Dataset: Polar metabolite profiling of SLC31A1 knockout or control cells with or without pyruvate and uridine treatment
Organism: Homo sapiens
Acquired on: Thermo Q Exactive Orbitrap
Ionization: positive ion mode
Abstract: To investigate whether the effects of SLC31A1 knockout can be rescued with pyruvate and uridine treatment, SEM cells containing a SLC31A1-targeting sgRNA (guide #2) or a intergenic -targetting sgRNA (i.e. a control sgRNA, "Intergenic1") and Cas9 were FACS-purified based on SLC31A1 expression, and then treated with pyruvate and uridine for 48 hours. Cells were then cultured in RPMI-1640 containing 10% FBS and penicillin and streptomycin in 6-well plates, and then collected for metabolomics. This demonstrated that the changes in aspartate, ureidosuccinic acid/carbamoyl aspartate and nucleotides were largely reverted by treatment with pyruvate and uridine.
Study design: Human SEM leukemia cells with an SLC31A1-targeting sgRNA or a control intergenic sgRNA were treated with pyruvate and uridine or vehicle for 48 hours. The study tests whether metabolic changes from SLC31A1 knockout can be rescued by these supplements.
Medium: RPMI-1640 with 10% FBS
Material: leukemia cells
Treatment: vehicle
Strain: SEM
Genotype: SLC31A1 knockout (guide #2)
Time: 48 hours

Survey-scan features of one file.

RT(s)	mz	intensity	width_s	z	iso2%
234	225.087	3.5e4	7	-	-
234	257.103	3.2e4	12	-	-
234	311.178	3.2e4	18	-	-
234	241.150	3.2e4	15	-	-
236	258.074	2.8e5	63	-	-
236	257.183	7.6e4	38	-	-
236	400.253	4.4e4	25	-	-
236	139.039	3.5e4	9	-	-
236	283.174	3.2e4	34	-	-
236	110.060	3.1e4	29	-	-
237	151.086	3.8e5	68	-	-
237	139.123	2.6e5	32	1	-
237	164.055	7.9e4	24	-	-
237	260.084	6.8e4	29	-	-
237	258.061	5.9e4	54	-	-
237	160.097	3.2e4	18	-	-
239	146.045	6.3e4	27	-	-
239	326.106	4.0e4	13	-	-
239	240.142	3.6e4	7	-	-
240	869.936	1.0e5	87	-	-
240	237.087	4.6e4	32	-	-
240	207.124	3.8e4	26	-	-
240	326.134	3.1e4	15	-	-
240	245.194	3.1e4	7	-	-
242	257.099	4.7e4	22	-	-
242	126.074	3.7e4	19	-	-
242	90.547	3.4e4	16	-	-
243	257.058	1.1e5	57	-	-
243	445.729	5.5e4	31	-	-
243	211.169	4.5e4	58	-	-
243	141.139	3.2e4	13	-	-
245	413.982	3.4e5	18	-	-
245	257.063	2.9e5	65	-	-
245	810.002	1.9e5	7	-	-
245	158.190	6.2e4	63	-	-
245	90.547	4.4e4	6	-	-
245	315.174	4.0e4	31	-	-
245	212.149	3.8e4	34	-	-
245	759.564	3.6e4	32	-	-
245	414.234	3.3e4	9	-	-
